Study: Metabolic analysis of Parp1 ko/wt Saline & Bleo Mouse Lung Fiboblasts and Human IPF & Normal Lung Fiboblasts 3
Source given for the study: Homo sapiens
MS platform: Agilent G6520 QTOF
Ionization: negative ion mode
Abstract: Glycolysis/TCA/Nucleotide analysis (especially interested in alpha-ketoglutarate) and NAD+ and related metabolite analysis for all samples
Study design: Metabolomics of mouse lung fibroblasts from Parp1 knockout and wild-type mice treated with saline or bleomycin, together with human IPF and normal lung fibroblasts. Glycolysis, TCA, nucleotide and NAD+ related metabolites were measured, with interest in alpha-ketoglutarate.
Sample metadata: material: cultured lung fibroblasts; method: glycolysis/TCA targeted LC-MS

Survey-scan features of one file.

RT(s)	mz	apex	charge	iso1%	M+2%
245	217.029	2.2e4	-	-	-
245	237.116	2.4e3	-	-	-
247	311.294	4.6e3	-	-	-
247	181.070	3.4e3	-	-	-
247	359.294	2.2e3	-	-	-
248	215.032	5.5e4	1	8	-
248	367.104	2.3e3	1	26	-
250	357.278	2.1e3	1	30	-
251	333.277	2.4e3	-	-	-
254	309.278	4.1e3	-	-	-
254	332.266	3.9e3	-	-	-
256	379.250	2.5e3	-	-	-
256	297.277	2.5e3	-	-	-
256	365.220	2.2e3	-	-	-
257	327.232	4.9e4	-	-	-
257	363.209	3.1e3	-	-	-
258	331.263	1.5e4	-	-	-
260	483.294	5.9e3	1	31	-
260	113.023	4.1e3	-	-	-
260	307.261	3.9e3	-	-	-
261	283.263	2.6e5	1	20	2
261	329.247	3.0e4	1	25	-
262	310.148	1.5e4	-	-	-
262	328.235	1.2e4	-	-	-
262	89.024	6.0e3	-	-	-
262	463.325	4.8e3	1	28	-
263	461.309	2.1e3	-	-	-
263	365.223	1.9e3	1	40	-
264	303.232	2.4e5	-	-	-
264	339.207	7.9e3	-	-	-
264	341.207	3.4e3	-	-	-
265	305.245	2.1e4	1	20	-
266	319.245	1.9e3	-	-	-
267	304.235	5.2e4	-	-	-
269	883.533	1.8e4	-	-	-
269	340.211	2.2e3	-	-	-
270	869.552	1.3e4	1	55	-
272	281.248	1.1e5	1	21	-
273	130.086	1.2e5	1	8	1
273	301.216	2.7e4	1	23	-
273	269.247	1.1e4	1	20	-
273	884.536	9.5e3	-	-	-
273	280.235	6.4e3	-	-	-
273	121.029	4.4e3	-	-	-
273	161.045	3.1e3	-	-	-
274	885.549	8.2e4	1	50	17
274	435.295	3.2e3	1	29	-
275	857.518	6.7e3	1	51	-
277	279.232	2.8e4	-	-	-
280	277.216	3.3e3	-	-	-
281	267.232	6.5e3	-	-	-
281	257.237	4.6e3	-	-	-
282	255.232	2.2e5	-	-	-
283	297.250	2.1e3	-	-	-
284	351.219	2.7e3	-	-	-
285	251.201	3.0e3	-	-	-
286	256.236	3.7e4	-	-	-
286	249.184	2.4e3	1	20	-
286	297.245	2.1e3	-	-	-
288	168.065	5.6e3	-	-	-
291	187.006	3.4e3	-	-	-
291	242.217	2.3e3	-	-	-
292	253.216	5.0e4	1	18	-
295	241.216	1.2e4	1	18	-
295	243.062	4.7e3	-	-	-
295	228.204	3.5e3	-	-	-
296	193.053	2.0e3	-	-	-
297	557.285	4.2e3	-	-	-
299	227.201	2.0e4	-	-	-
300	555.271	1.2e4	-	-	-
302	510.290	2.4e3	-	-	-
304	556.275	3.7e3	-	-	-
307	509.287	8.9e3	-	-	-
308	531.271	4.6e3	-	-	-
310	507.271	3.0e3	1	31	-
313	299.257	3.6e3	-	-	-
315	261.058	4.2e3	-	-	-
316	353.048	5.0e3	-	-	-
318	482.174	4.6e3	-	-	-
318	225.185	2.1e3	-	-	-
319	213.185	4.0e3	-	-	-
320	240.080	2.3e3	-	-	-
325	151.041	2.0e3	-	-	-
326	248.972	1.2e4	-	-	-
327	179.055	4.6e4	-	-	-
329	239.076	1.8e4	-	-	-
330	88.040	4.1e3	-	-	-
330	299.201	2.4e3	1	28	-
331	418.110	2.3e4	1	17	35
332	116.071	2.2e4	-	-	-
332	114.055	8.9e3	-	-	-
333	433.329	2.0e3	-	-	-
340	199.169	4.1e3	-	-	-
340	180.059	4.1e3	-	-	-
363	293.175	2.5e3	-	-	-
364	1040.039	7.3e4	1	34	6
364	827.984	6.2e3	1	17	-
364	261.057	5.5e3	-	-	-
364	807.989	2.3e3	-	-	-
366	165.074	4.8e3	-	-	-
370	204.085	2.6e3	-	-	-
376	147.044	3.1e3	-	-	-
380	164.071	4.1e4	-	-	-
380	203.082	1.7e4	-	-	-
388	294.069	2.9e3	1	19	-
392	148.043	7.1e3	-	-	-
392	138.019	2.2e3	-	-	-
393	292.071	7.1e3	-	-	-
394	242.079	8.3e3	1	14	-
396	316.115	6.0e3	-	-	-
403	217.015	3.6e3	-	-	-
408	249.032	3.9e3	-	-	-
410	171.138	3.0e3	1	16	-
422	247.040	7.9e3	-	-	-
423	134.894	2.0e3	-	-	-
427	249.034	3.9e3	-	-	-
437	135.031	6.5e3	1	10	-
447	256.234	2.7e3	-	-	-
448	157.122	8.6e3	-	-	-
457	345.085	1.9e3	-	-	-
461	171.011	2.1e3	-	-	-
468	172.957	2.5e3	-	-	-
469	217.009	2.5e3	-	-	-
475	193.053	1.9e3	-	-	-
476	285.100	2.7e3	1	20	-
477	207.069	8.5e3	1	15	-
478	143.107	3.9e3	1	12	-
479	130.052	3.1e3	-	-	-
481	129.055	2.3e4	-	-	-
481	165.978	5.5e3	1	10	10
482	599.318	2.5e4	1	30	7
482	249.031	2.1e3	-	-	-
484	323.106	1.7e4	1	22	-
485	245.129	2.5e3	-	-	-
485	498.287	2.1e3	1	37	-
486	343.088	1.5e4	1	19	48
486	175.042	1.2e4	-	-	-
487	137.024	2.3e3	-	-	-
488	307.111	5.0e4	1	19	7
488	329.189	1.9e4	1	19	8
488	597.302	4.1e3	1	35	-
488	229.134	3.9e3	1	16	-
488	615.229	3.0e3	1	39	-
489	619.287	8.8e3	1	37	-
490	583.325	5.2e3	1	35	26
493	370.107	9.7e3	1	21	10
493	61.989	4.2e3	-	-	-
495	129.088	3.8e3	-	-	-
495	571.288	2.3e3	1	27	-
496	414.212	5.5e3	1	27	-
496	187.132	2.9e3	-	-	-
497	333.206	2.0e3	1	22	-
498	351.216	1.3e4	1	26	-
499	115.039	2.9e3	-	-	-
500	839.561	6.6e3	1	36	11
500	387.192	4.3e3	1	26	39
500	822.557	2.1e3	-	-	-
502	836.542	2.8e4	1	49	-
502	834.528	2.6e4	1	53	-
502	157.086	2.1e3	-	-	-
503	838.556	1.4e4	-	-	-
505	171.135	2.2e3	-	-	-
506	810.527	2.6e4	1	47	-
507	812.541	1.7e4	1	42	17
507	808.512	4.1e3	1	59	-
508	165.054	2.4e3	-	-	-
509	171.102	2.9e3	-	-	-
509	383.242	1.9e3	-	-	-
510	115.075	4.2e3	-	-	-
510	145.086	2.2e3	-	-	-
512	131.070	4.5e3	-	-	-
513	241.085	2.2e3	-	-	-
514	786.527	1.7e4	1	45	-
516	784.511	2.7e3	-	-	-
517	788.542	1.7e4	1	46	13
518	774.531	2.1e3	1	53	25
519	996.010	2.2e5	1	22	-
519	896.015	9.4e3	1	19	-
519	691.974	4.2e3	1	16	32
519	728.994	2.9e3	-	-	-
519	941.003	2.7e3	-	-	-
519	959.974	2.4e3	-	-	-
520	758.495	2.4e3	1	39	-
521	760.512	1.5e4	1	44	-
521	371.058	2.4e3	-	-	-
523	242.175	2.8e4	1	16	3
524	206.080	3.1e3	-	-	-
524	762.523	2.4e3	-	-	-
524	278.151	2.1e3	-	-	-
531	193.065	3.9e3	-	-	-
532	192.066	2.6e4	-	-	-
532	448.304	3.1e3	1	35	-
532	285.100	2.5e3	-	-	-
533	1041.040	1.7e4	-	-	-
533	261.058	4.8e3	-	-	-
535	267.072	7.8e3	-	-	-
535	217.007	3.5e3	-	-	-
535	215.032	2.7e3	-	-	-
539	247.040	7.1e3	-	-	-
539	181.068	6.1e3	-	-	-
